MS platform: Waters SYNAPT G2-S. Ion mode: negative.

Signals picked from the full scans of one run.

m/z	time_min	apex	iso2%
429.286	9.23	4.3e2	-
473.189	9.23	3.2e2	-
385.202	9.25	2.1e3	-
375.149	9.27	1.6e3	-
495.276	9.27	1.4e3	-
188.986	9.27	5.1e2	-
199.995	9.27	4.5e2	-
339.127	9.29	4.0e3	-
596.293	9.29	4.2e2	-
437.218	9.30	4.1e2	-
452.202	9.30	3.9e2	-
451.202	9.32	1.7e3	-
413.234	9.32	1.0e3	-
473.183	9.32	3.5e2	-
498.933	9.37	4.2e2	-
184.098	9.37	4.0e2	-
429.162	9.38	1.3e3	-
299.259	9.38	1.1e3	-
437.225	9.38	3.9e2	-
321.046	9.40	4.1e2	-
437.327	9.40	3.7e2	-
443.303	9.40	3.1e2	-
363.217	9.40	2.8e2	-
325.133	9.42	1.8e3	-
227.202	9.42	1.1e3	-
355.122	9.42	9.2e2	-
596.295	9.42	4.6e2	-
172.098	9.42	2.7e2	-
427.180	9.43	1.3e3	-
509.292	9.43	4.0e2	-
353.164	9.43	3.1e2	-
355.158	9.45	4.0e3	-
415.250	9.45	9.6e2	-
413.234	9.45	4.4e2	-
357.159	9.45	3.1e2	-
379.270	9.47	3.8e2	-
213.015	9.47	2.9e2	-
725.427	9.47	2.9e2	-
325.187	9.47	2.9e2	-
209.080	9.47	2.9e2	-
351.148	9.49	2.3e3	-
297.243	9.49	1.3e3	-
365.143	9.49	1.1e3	-
321.205	9.49	7.6e2	-
419.205	9.49	5.4e2	-
403.159	9.50	4.5e3	-
431.153	9.50	3.7e2	-
173.082	9.50	2.7e2	-
356.160	9.52	1.2e3	-
381.175	9.52	5.8e2	-
557.009	9.52	4.2e2	-
269.046	9.55	5.6e2	-
422.981	9.57	3.7e2	-
525.038	9.57	3.0e2	-
347.221	9.58	4.0e3	-
237.114	9.58	3.0e2	-
273.077	9.58	2.7e2	-
377.165	9.60	4.6e3	-
365.234	9.60	3.4e3	-
407.154	9.60	2.4e3	-
134.895	9.60	1.8e3	-
391.159	9.60	1.6e3	-
285.117	9.60	1.1e3	-
551.250	9.60	7.9e2	29
136.892	9.60	6.5e2	-
435.207	9.60	5.4e2	-
187.098	9.60	5.2e2	-
348.190	9.60	5.2e2	-
303.161	9.60	4.8e2	-
433.222	9.60	3.8e2	-
438.955	9.60	3.7e2	-
393.175	9.60	3.5e2	-
207.994	9.60	2.9e2	-
429.267	9.62	5.1e2	-
265.157	9.63	6.9e2	-
551.049	9.63	4.6e2	-
255.235	9.63	2.9e2	-
112.985	9.65	9.0e2	-
253.051	9.65	5.8e2	-
327.127	9.67	1.3e3	-
265.147	9.67	6.2e2	-
248.960	9.67	6.0e2	-
409.238	9.67	3.9e2	-
451.207	9.67	3.6e2	-
204.981	9.67	3.3e2	-
299.096	9.67	2.9e2	-
339.149	9.69	1.7e3	-
369.138	9.69	5.7e2	-
379.268	9.69	4.4e2	-
344.154	9.69	4.0e2	-
337.040	9.69	3.1e2	-
180.973	9.69	2.9e2	-
369.173	9.70	9.7e2	-
457.319	9.70	6.8e2	-
263.059	9.70	5.3e2	-
339.128	9.70	3.6e2	-
433.191	9.70	2.8e2	-
405.175	9.73	6.3e2	-
118.924	9.73	6.0e2	-
283.111	9.73	5.2e2	-
525.033	9.73	4.1e2	-
365.164	9.75	5.4e2	-
530.071	9.75	2.8e2	-
153.019	9.77	6.3e2	-
415.226	9.77	5.2e2	-
309.099	9.77	4.6e2	-
267.233	9.77	2.9e2	-
381.175	9.78	8.1e2	-
596.292	9.78	3.0e2	-
316.949	9.78	2.7e2	-
383.190	9.80	3.4e3	-
357.159	9.80	4.4e2	-
541.031	9.80	2.8e2	-
437.221	9.82	5.4e2	-
269.047	9.83	4.8e2	-
427.179	9.83	3.8e2	-
380.164	9.85	2.9e2	-
431.192	9.87	1.5e3	37
529.067	9.87	1.2e3	-
321.044	9.87	5.5e2	-
244.976	9.87	3.9e2	-
385.189	9.87	3.4e2	-
384.192	9.89	1.2e3	-
194.906	9.89	9.9e2	-
271.064	9.89	3.6e2	-
257.047	9.89	2.8e2	-
265.150	9.93	8.7e2	-
433.237	9.95	1.1e3	-
283.265	9.95	2.7e2	-
353.165	9.97	2.8e3	-
695.326	9.97	2.1e3	-
367.160	9.97	1.7e3	-
319.185	9.97	1.0e3	-
248.105	9.97	9.1e2	-
299.259	9.97	6.2e2	-
179.072	9.97	3.2e2	-
339.200	9.97	3.0e2	-
385.164	9.98	1.3e3	-
383.155	9.98	1.2e3	-
251.131	9.98	5.5e2	-
205.050	9.98	4.5e2	-
339.166	9.98	3.0e2	-
485.090	10.00	3.5e2	-
379.180	10.02	3.5e3	-
349.237	10.02	1.6e3	-
117.928	10.02	7.8e2	-
499.365	10.02	5.8e2	-
233.083	10.02	5.2e2	-
402.154	10.02	4.9e2	-
220.110	10.02	4.6e2	-
114.934	10.02	3.5e2	-
361.204	10.02	3.2e2	-
219.105	10.02	3.0e2	-
657.343	10.03	2.8e3	-
721.341	10.03	2.1e3	10
393.175	10.03	2.1e3	-
409.170	10.03	1.5e3	-
205.087	10.03	5.7e2	-
193.087	10.03	4.0e2	-
249.110	10.03	2.7e2	-
199.852	10.05	3.5e2	-
253.050	10.05	3.0e2	-
200.996	10.05	2.7e2	-
309.102	10.07	8.4e2	-
217.854	10.07	4.7e2	-
306.823	10.07	2.7e2	-
407.191	10.10	1.9e3	-
383.154	10.10	3.4e2	-
100.933	10.13	1.2e3	-
379.159	10.13	4.7e2	-
134.894	10.15	1.6e3	-
353.143	10.15	1.1e3	-
146.966	10.15	3.2e2	-
397.169	10.17	3.9e2	-
407.191	10.18	1.7e3	-
216.854	10.18	1.5e3	-
341.143	10.18	8.5e2	-
495.317	10.18	5.4e2	-
367.180	10.18	4.9e2	-
168.989	10.18	4.2e2	-
222.841	10.18	4.1e2	-
434.241	10.18	3.5e2	-
437.222	10.20	5.8e2	-
135.895	10.22	2.9e2	-
571.298	10.23	3.7e2	-
239.836	10.23	2.8e2	-
545.317	10.25	5.8e2	-
149.994	10.25	3.1e2	-
342.144	10.25	2.8e2	-
501.227	10.25	2.7e2	-
238.836	10.28	7.4e2	-
199.851	10.28	5.3e2	-
483.274	10.31	7.9e2	-
551.048	10.31	3.0e2	-
274.886	10.31	3.0e2	-
253.051	10.33	3.0e2	-
200.859	10.35	1.5e3	-
399.180	10.35	3.9e2	-
272.821	10.35	3.1e2	-
416.169	10.35	3.0e2	-
685.374	10.37	8.4e2	-
669.460	10.37	6.0e2	-
395.190	10.37	5.7e2	-
282.992	10.37	3.0e2	-
136.892	10.38	6.9e2	-
201.859	10.38	3.9e2	-
271.064	10.38	3.0e2	-
339.127	10.38	2.7e2	-
283.138	10.42	3.4e2	-
350.125	10.43	3.9e2	-
349.110	10.43	2.9e2	-
365.074	10.46	1.2e3	-
323.107	10.46	3.1e2	-
421.040	10.46	2.7e2	-
401.003	10.46	2.7e2	-
333.136	10.48	1.6e3	-
405.066	10.48	6.6e2	-
862.599	10.48	4.3e2	-
357.163	10.48	3.8e2	-
904.571	10.48	3.0e2	-
144.923	10.50	1.1e3	-
433.061	10.50	4.4e2	-
777.564	10.50	3.8e2	-
491.360	10.51	3.0e2	-
256.847	10.51	2.8e2	-
379.270	10.53	4.0e2	-
307.159	10.53	3.5e2	-
551.049	10.53	3.0e2	-
316.949	10.53	2.8e2	-
836.584	10.55	1.9e3	20
173.999	10.55	3.2e2	-
354.147	10.55	2.7e2	-
128.928	10.57	4.0e2	-
233.972	10.57	2.8e2	-
233.974	10.58	3.2e2	-
299.095	10.60	3.0e2	-
334.206	10.60	3.0e2	-
469.228	10.62	5.3e2	-
244.976	10.62	4.5e2	-
411.184	10.66	1.4e3	-
386.192	10.66	2.6e2	-
381.195	10.68	2.8e3	-
283.264	10.68	1.4e3	-
395.189	10.68	1.2e3	-
776.563	10.68	4.8e2	-
351.253	10.68	3.5e2	-
409.313	10.70	3.6e3	-
409.205	10.70	2.0e3	-
201.860	10.70	4.0e2	-
599.322	10.71	3.2e2	-
837.591	10.73	9.1e2	-
449.093	10.77	4.0e2	-
367.134	10.77	2.7e2	-
377.162	10.78	6.8e2	-
200.995	10.78	4.5e2	-
776.567	10.78	3.4e2	-
365.141	10.80	7.1e2	-
353.034	10.80	4.2e2	-
397.080	10.83	4.1e2	-
409.101	10.83	2.9e2	-
377.245	10.85	2.7e2	-
383.318	10.86	6.0e2	-
200.498	10.86	5.8e2	-
233.972	10.88	3.5e2	-
200.998	10.93	3.0e2	-
282.991	10.95	3.5e2	-
269.046	10.95	2.8e2	-
337.203	10.97	3.2e2	-
321.174	10.98	5.0e2	-
386.236	10.98	4.4e2	-
421.191	10.98	4.2e2	-
467.284	11.01	8.8e2	-
200.986	11.03	8.0e2	-
128.928	11.05	5.1e2	-
529.061	11.06	2.9e2	-
521.153	11.08	7.0e2	-
505.191	11.08	4.4e2	-
200.995	11.08	2.9e2	-
489.215	11.10	1.2e3	-
215.002	11.10	3.1e2	-
465.217	11.11	3.5e2	-
323.190	11.13	1.6e3	-
522.157	11.13	3.6e2	-
400.999	11.13	3.0e2	-
433.098	11.13	3.0e2	-
377.141	11.13	2.9e2	-
351.136	11.13	2.7e2	-
529.067	11.15	5.2e2	-
393.104	11.15	4.9e2	-
361.167	11.17	1.4e3	-
313.175	11.17	8.4e2	-
378.158	11.17	4.1e2	-
379.157	11.19	1.8e3	-
920.594	11.19	7.2e2	-
441.253	11.23	3.0e3	5
395.130	11.23	4.4e2	-
461.095	11.23	3.0e2	-
369.127	11.23	2.8e2	-
382.177	11.23	2.8e2	-
412.096	11.23	2.7e2	-
485.280	11.25	2.1e3	10
183.012	11.25	1.4e3	-
529.307	11.25	1.1e3	-
323.169	11.25	5.1e2	-
411.094	11.26	5.3e2	-
573.334	11.26	4.6e2	-
339.204	11.30	6.6e2	-
380.160	11.30	5.0e2	-
529.071	11.30	4.1e2	-
218.986	11.31	2.8e2	-
101.934	11.33	3.0e2	-
367.216	11.35	1.1e3	-
904.603	11.38	9.6e2	-
904.592	11.39	8.0e2	-
476.279	11.39	4.7e2	-
667.518	11.39	3.2e2	-
322.894	11.39	2.7e2	-
160.017	11.43	3.6e2	-
327.130	11.45	7.2e2	-
327.184	11.45	5.7e2	-
340.206	11.45	3.1e2	-
397.333	11.48	8.2e2	-
555.047	11.48	3.4e2	-
837.591	11.48	3.2e2	-
215.002	11.50	2.7e2	-
411.243	11.53	5.9e2	-
244.974	11.53	3.1e2	-
307.195	11.58	2.2e3	12
412.224	11.59	8.4e2	-
405.193	11.59	3.9e2	-
306.920	11.59	3.9e2	-
337.040	11.59	2.8e2	-
411.221	11.61	1.3e3	-
349.005	11.61	3.1e2	-
394.176	11.61	3.0e2	-
337.036	11.63	2.6e2	-
393.172	11.66	1.1e3	-
209.079	11.66	3.3e2	-
114.934	11.66	2.8e2	-
455.268	11.68	3.6e2	-
282.991	11.68	3.3e2	-
342.146	11.70	2.9e2	-
244.976	11.71	4.4e2	-
204.981	11.71	3.4e2	-
362.237	11.79	7.3e2	-
409.146	11.79	3.5e2	-
172.098	11.81	2.8e2	-
381.232	11.83	3.7e3	-
411.350	11.83	4.5e2	-
102.956	11.86	2.8e2	-
296.948	11.86	2.7e2	-
349.005	11.90	3.6e2	-
213.016	11.94	2.9e2	-
481.299	11.96	4.7e2	-
327.178	11.96	3.0e2	-
255.232	11.96	2.8e2	-
349.206	11.98	6.1e2	-
426.261	11.98	4.2e2	-
200.999	11.98	3.7e2	-
425.236	11.98	3.1e2	-
438.984	11.99	2.9e2	-
351.221	12.01	6.6e2	-
282.994	12.01	3.3e2	-
388.252	12.01	2.9e2	-
214.982	12.01	2.7e2	-
321.211	12.03	2.9e3	6
425.259	12.03	1.8e3	-
199.007	12.08	4.3e2	-
325.113	12.08	2.7e2	-
349.002	12.11	3.9e2	-
440.955	12.13	4.0e2	-
379.156	12.16	3.5e2	-
469.284	12.18	8.3e2	-
425.238	12.19	2.9e2	-
513.313	12.23	4.6e2	-
382.176	12.23	3.4e2	-
201.496	12.23	3.2e2	-
476.279	12.23	2.7e2	-
407.188	12.25	4.3e2	-
383.081	12.25	2.7e2	-
395.248	12.26	4.5e2	-
205.978	12.29	4.2e2	-
166.000	12.29	3.8e2	-
220.954	12.29	2.7e2	-
770.514	12.31	4.1e2	-
341.206	12.33	2.8e2	-
335.227	12.34	4.1e2	-
354.148	12.34	2.6e2	-
129.975	12.36	4.9e2	-
173.999	12.38	5.4e2	-
218.986	12.38	3.0e2	-
640.625	12.39	3.3e2	-
985.617	12.41	4.2e2	-
121.029	12.43	5.1e2	-
423.986	12.43	4.6e2	-
269.046	12.43	3.2e2	-
118.924	12.47	3.3e2	-
365.237	12.51	5.8e2	-
294.183	12.51	3.9e2	-
858.567	12.51	3.6e2	-
